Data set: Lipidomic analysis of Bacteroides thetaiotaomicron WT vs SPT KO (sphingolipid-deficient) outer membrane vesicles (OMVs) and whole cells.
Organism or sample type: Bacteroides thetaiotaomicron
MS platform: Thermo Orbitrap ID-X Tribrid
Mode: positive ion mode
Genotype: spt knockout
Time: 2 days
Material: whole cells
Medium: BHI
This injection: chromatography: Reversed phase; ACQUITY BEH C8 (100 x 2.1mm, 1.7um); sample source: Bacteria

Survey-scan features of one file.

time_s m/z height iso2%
466 523.472 4.6e6 6
466 800.529 3.6e6 12
466 783.502 3.1e6 12
466 805.484 1.0e6 12
466 821.449 9.5e5 12
466 649.476 8.6e5 8
466 467.410 3.5e5 -
466 502.447 3.4e5 -
466 889.437 3.3e5 14
466 507.402 2.0e6 6
466 827.466 2.6e5 13
467 565.444 5.4e5 9
467 583.470 3.0e5 12
469 627.495 4.5e6 7
469 665.442 4.5e5 9
469 644.521 3.6e5 -
469 609.484 3.5e5 9
470 708.481 8.5e5 9
471 652.515 8.3e5 8
476 540.462 8.8e5 6
478 824.398 2.9e5 20
479 756.410 1.0e6 -
479 734.428 8.8e5 11
479 748.445 4.9e5 -
479 680.440 3.5e5 -
479 1365.890 3.3e5 44
479 698.426 3.1e5 -
479 650.475 5.4e7 8
479 672.458 5.7e6 7
479 1299.944 2.6e6 29
479 509.456 1.7e6 7
479 688.423 1.3e6 -
479 694.440 1.0e6 13
479 669.449 8.2e5 -
479 1321.926 6.3e5 36
479 818.381 3.7e5 -
479 770.426 3.6e5 -
479 691.431 3.6e5 -
479 709.417 3.5e5 -
479 832.396 2.5e5 -
479 1343.908 2.5e5 31
480 662.476 3.8e5 -
481 521.418 7.0e6 5
481 1019.846 8.8e5 25
481 285.242 7.5e5 -
481 271.227 6.2e5 -
481 499.436 2.9e5 -
481 516.462 2.8e6 6
481 481.425 2.1e6 5
481 1290.978 4.9e5 29
481 664.966 3.1e5 -
482 641.510 1.7e7 9
482 663.492 5.7e6 9
482 537.488 4.6e6 7
482 814.544 4.2e6 12
482 797.518 3.4e6 11
482 658.537 1.7e6 8
482 623.500 1.2e6 8
482 819.500 1.1e6 13
482 835.465 8.7e5 11
482 685.474 3.3e5 13
482 679.457 1.2e6 8
482 747.445 4.4e5 -
484 939.726 2.8e5 19
485 722.497 7.4e5 38
487 455.313 2.8e5 -
487 442.301 9.4e5 -
491 676.491 4.2e5 -
492 554.478 2.4e6 6
493 576.460 4.9e5 -
493 784.442 3.0e5 -
493 625.515 2.7e5 -
493 832.396 2.6e5 -
493 770.426 8.3e5 8
493 708.455 8.1e5 -
493 748.444 7.3e5 -
493 762.461 5.2e5 12
493 694.456 3.0e5 -
493 664.491 4.7e7 9
493 686.473 4.5e6 9
493 1327.975 2.4e6 33
493 523.472 1.2e6 7
493 702.438 1.1e6 8
493 683.465 7.6e5 -
493 1349.957 5.1e5 34
494 677.508 5.6e6 10
494 828.560 1.1e6 13
494 1319.010 1.0e6 35
494 678.982 5.2e5 -
494 655.526 1.7e7 9
494 672.552 2.0e6 9
494 551.504 1.1e6 9
494 637.515 1.0e6 10
494 811.534 8.7e5 12
494 761.460 3.8e5 -
494 699.490 3.1e5 -
494 833.515 3.1e5 14
494 693.473 1.0e6 9
496 581.454 5.1e5 8
497 513.451 6.1e5 6
498 535.433 1.5e7 6
498 530.478 6.2e6 6
498 1047.878 6.2e6 24
498 495.441 4.2e6 6
498 299.258 1.7e6 -
498 271.227 1.3e6 -
498 551.408 8.4e5 5
498 953.742 7.4e5 19
499 680.547 4.3e5 10
500 285.242 2.7e5 -
500 738.507 5.2e5 10
501 497.397 4.8e5 7
503 726.507 3.4e5 10
504 568.494 3.0e6 7
504 590.476 3.7e5 -
507 690.507 7.7e5 10
507 550.629 6.9e5 9
508 697.481 1.3e6 -
508 726.457 3.9e5 -
508 737.448 3.8e5 -
508 798.457 3.8e5 -
508 1036.231 3.6e5 -
508 852.429 3.2e5 16
508 1069.203 2.8e5 -
509 678.507 6.0e7 9
509 700.489 6.6e6 9
509 1356.006 4.3e6 33
509 716.454 1.4e6 8
509 537.488 1.4e6 8
509 722.471 1.2e6 10
509 784.442 1.2e6 8
509 762.460 9.7e5 13
509 1377.988 8.8e5 38
509 776.476 5.0e5 10
509 708.472 4.8e5 -
509 846.412 4.3e5 18
509 719.463 4.3e5 -
509 1399.970 3.6e5 44
509 1421.952 3.1e5 29
509 1047.221 3.0e5 -
509 1058.212 2.7e5 -
509 1393.953 2.5e5 28
509 691.523 8.5e5 10
510 561.449 2.9e5 -
512 842.576 3.4e5 13
512 565.519 3.0e5 10
512 299.258 9.2e5 -
512 285.242 7.8e5 -
512 473.399 6.3e5 5
512 669.542 3.6e6 9
512 686.568 5.1e5 10
512 490.426 4.7e5 -
512 707.489 4.0e5 12
513 1075.909 9.3e6 27
513 967.758 1.1e6 21
513 527.467 1.0e6 6
513 565.423 8.8e5 6
513 549.449 1.8e7 7
513 544.494 1.1e7 6
513 509.457 5.6e6 6
513 313.274 2.0e6 2
513 271.227 1.4e6 -
515 537.395 1.3e6 5
515 515.413 9.9e5 6
515 532.440 7.1e5 7
516 716.523 5.9e5 12
516 623.465 3.7e5 7
517 740.523 6.3e5 11
520 692.523 1.8e7 9
520 714.505 1.5e6 -
520 575.341 5.3e5 16
520 798.457 5.2e5 12
520 776.475 4.4e5 10
520 677.409 2.5e5 -
520 730.470 6.1e5 14
520 736.487 4.1e5 9
520 551.504 3.1e5 -
521 704.523 3.7e5 -
521 575.465 4.0e5 8
521 537.536 2.9e5 10
523 582.509 3.5e5 9
523 700.584 6.6e5 11
523 705.539 6.6e5 11
524 683.557 4.4e6 10
524 721.504 4.8e5 11
526 609.486 4.5e5 12
526 327.289 4.2e5 -
526 271.227 2.7e5 -
527 981.774 1.1e6 24
527 563.465 1.9e7 7
527 558.510 1.2e7 7
527 1103.941 7.0e6 29
527 523.472 5.1e6 6
527 299.258 3.5e6 1
527 541.483 9.3e5 6
527 579.439 7.5e5 7
528 754.620 7.0e5 12
528 313.274 4.4e5 -
528 285.242 3.1e5 -
531 637.481 6.1e5 9
533 625.480 4.3e5 9
534 596.525 5.6e5 -
534 601.480 3.5e5 7
535 718.538 5.8e5 11
535 780.635 8.7e5 15
537 706.538 5.4e6 9
537 728.520 4.2e5 10
539 589.480 6.4e5 8
539 584.525 2.5e5 -
541 1131.972 8.5e6 28
541 537.488 5.8e6 6
541 313.274 2.7e6 2
541 299.258 2.4e6 2
541 555.499 1.1e6 7
542 577.480 2.2e7 8
542 572.525 1.6e7 7
542 995.789 1.1e6 25
542 593.455 8.7e5 6
542 639.451 2.9e5 -
542 610.185 8.0e5 33
547 720.554 1.3e6 8
547 634.541 2.7e5 7
548 639.496 7.9e5 9
548 615.496 7.0e5 9
550 565.567 4.1e5 -
550 603.496 3.6e5 8
552 327.289 7.4e5 -
552 1160.003 6.9e5 35
552 1009.805 3.8e5 23
553 548.504 3.6e7 8
553 553.459 1.5e7 7
553 591.496 8.8e6 8
553 475.415 7.7e6 5
553 586.541 5.8e6 7
553 419.352 3.2e6 4
553 1121.966 2.1e6 33
553 569.433 1.5e6 6
553 551.504 1.4e6 7
553 531.477 1.2e6 9
553 299.258 6.8e5 -
553 971.768 5.3e5 24
553 1083.930 4.8e5 29
553 589.531 3.7e5 8
553 607.470 3.3e5 -
553 569.514 2.9e5 11
555 680.481 5.1e6 11
555 721.507 1.4e6 12
555 1253.943 7.7e5 36
555 1215.906 4.6e5 56
555 1210.950 2.9e5 35
556 663.454 2.3e7 11
556 685.436 6.1e6 10
556 1342.927 6.2e5 46
556 701.410 3.6e5 8
556 1347.882 2.7e5 52
562 617.388 9.5e5 12
565 617.512 5.3e5 10
568 600.557 1.7e6 7
568 605.512 4.4e6 8
568 565.519 3.6e5 7
578 684.203 7.6e5 41
578 614.572 3.8e5 9
580 701.413 5.5e5 9
580 679.431 5.8e5 11
580 619.527 1.1e6 -
603 647.459 5.1e6 11
603 669.441 9.6e5 9
603 685.415 4.1e5 8
604 647.558 7.4e5 10
611 758.222 5.3e5 49
641 832.241 3.7e5 57
657 330.337 5.7e5 -
670 906.260 3.4e5 66
673 731.475 4.0e5 23
691 807.605 4.0e5 20
696 980.278 3.6e5 75
714 861.652 5.9e5 22
714 856.697 3.3e5 19
724 1054.297 2.9e5 102
726 875.668 1.1e7 22
726 870.713 6.9e6 22
726 891.642 7.4e5 22
726 854.692 3.3e5 -
727 324.893 2.8e5 -
741 1499.410 2.6e5 -
752 929.715 3.3e5 37
767 943.730 7.1e6 28
767 938.775 4.2e6 25
767 959.704 4.7e5 35
790 468.867 3.0e5 -
798 317.324 4.1e5 -
800 302.938 3.3e5 -
800 289.293 8.8e5 -
801 378.924 4.5e5 -
802 310.936 7.9e5 -
803 400.879 3.8e5 -
803 332.892 3.1e5 -
805 288.290 4.5e6 -
805 372.907 8.7e5 -
805 440.894 8.0e5 -
805 562.854 3.1e5 -
806 494.866 7.3e5 -
806 754.782 2.7e5 -
807 624.824 3.9e5 -
807 441.298 5.4e6 -
807 316.321 1.8e6 -
809 530.837 2.7e5 -
809 556.837 6.6e5 -
809 542.821 5.8e5 -
809 508.882 4.0e5 -
809 618.807 3.5e5 -
809 386.923 2.6e5 -
810 242.949 1.1e6 -
810 502.865 5.0e5 -
810 282.905 1.0e6 -
811 214.918 1.7e6 -
811 442.301 1.6e6 -
811 228.933 2.4e6 -
811 584.809 2.6e5 -
811 646.780 2.5e5 -
812 432.896 4.0e5 -
812 260.959 5.1e5 -
813 686.794 3.5e5 -
813 426.879 1.3e6 -
813 412.863 1.0e6 -
813 246.944 6.9e5 -
813 692.811 2.6e5 -
814 358.891 1.5e6 -
814 364.908 9.2e5 -
814 474.833 7.7e5 -
814 454.910 2.7e5 -
814 548.838 4.0e5 -
815 488.849 9.2e5 -
815 570.852 3.8e5 -
815 1011.793 3.5e5 34
815 296.921 1.5e6 -
815 344.876 1.1e6 -
816 604.791 2.7e5 -
816 672.779 3.4e5 -
817 610.808 5.3e5 -
817 455.313 4.6e5 -
817 376.902 3.3e5 -
817 318.876 3.1e5 -
817 452.870 2.9e5 -
818 516.822 2.9e5 -
818 443.304 2.6e5 -
819 350.893 9.4e5 -
819 480.850 8.2e5 -
819 740.766 3.3e5 -
819 678.796 3.1e5 -
819 386.864 4.1e5 -
823 288.922 1.1e6 -
823 418.880 5.0e5 -
823 454.851 3.5e5 -
854 426.879 3.1e5 -
855 474.834 7.5e5 3
855 228.933 1.7e6 1
855 488.849 8.8e5 4
855 246.944 4.3e5 -
855 618.807 2.9e5 -
855 344.876 7.3e5 -
855 260.959 3.5e5 -
856 358.891 1.1e6 4
856 242.949 9.2e5 -
856 372.907 7.7e5 -
856 502.865 5.3e5 -
856 448.834 3.3e5 -
857 214.918 7.4e5 -
857 318.876 3.6e5 -
858 462.850 4.3e5 -
859 332.892 4.1e5 -
859 476.865 2.9e5 -
